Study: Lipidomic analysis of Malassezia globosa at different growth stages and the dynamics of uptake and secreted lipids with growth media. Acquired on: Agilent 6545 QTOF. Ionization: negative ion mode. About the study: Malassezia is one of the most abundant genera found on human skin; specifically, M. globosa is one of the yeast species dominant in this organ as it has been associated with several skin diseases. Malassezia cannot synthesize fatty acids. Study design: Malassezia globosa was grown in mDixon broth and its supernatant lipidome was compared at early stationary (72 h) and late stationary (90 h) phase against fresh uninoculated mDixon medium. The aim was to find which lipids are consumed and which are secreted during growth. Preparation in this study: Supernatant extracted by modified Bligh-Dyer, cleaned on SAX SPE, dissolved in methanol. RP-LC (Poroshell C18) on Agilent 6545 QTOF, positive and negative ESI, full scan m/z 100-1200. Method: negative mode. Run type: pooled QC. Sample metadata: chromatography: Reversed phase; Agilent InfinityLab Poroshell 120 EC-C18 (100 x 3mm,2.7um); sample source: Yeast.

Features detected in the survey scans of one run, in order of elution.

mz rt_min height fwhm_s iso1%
134.008 0.24 1.0e3 4 -
203.016 0.28 1.7e3 3 -
178.017 0.31 1.1e3 2 -
221.024 0.34 1.4e3 5 -
132.013 0.35 2.0e3 2 -
219.030 0.40 1.0e3 5 -
130.997 0.45 1.1e3 2 -
172.830 0.45 2.4e3 15 -
114.936 0.61 1.1e3 13 -
105.017 0.62 1.3e3 2 -
138.860 0.62 1.1e3 7 -
225.795 0.65 1.4e3 4 -
216.934 0.65 1.3e3 5 -
218.932 0.65 1.2e3 4 -
107.025 0.66 1.3e3 11 -
1145.619 0.66 1.4e3 4 49
957.968 0.67 1.6e3 4 -
102.957 0.67 1.1e3 4 -
1441.804 0.67 2.3e3 3 86
155.874 0.67 2.2e3 4 -
157.871 0.67 2.1e3 5 -
608.931 0.67 1.5e3 3 -
957.513 0.67 1.3e3 3 -
1529.857 0.67 1.2e3 4 76
1189.645 0.67 1.1e3 5 65
1101.594 0.67 1.1e3 4 82
1001.541 0.68 2.2e3 4 49
754.863 0.68 2.2e3 4 53
1485.831 0.68 1.9e3 3 67
648.946 0.68 1.8e3 3 -
728.864 0.68 1.5e3 3 44
622.947 0.68 1.3e3 3 -
181.072 0.68 1.2e3 3 -
1205.638 0.68 1.2e3 2 72
180.973 0.68 1.2e3 2 -
682.913 0.69 2.9e3 3 44
668.898 0.69 2.4e3 3 -
763.398 0.69 2.4e3 3 56
662.871 0.69 2.2e3 3 37
807.425 0.69 2.1e3 3 38
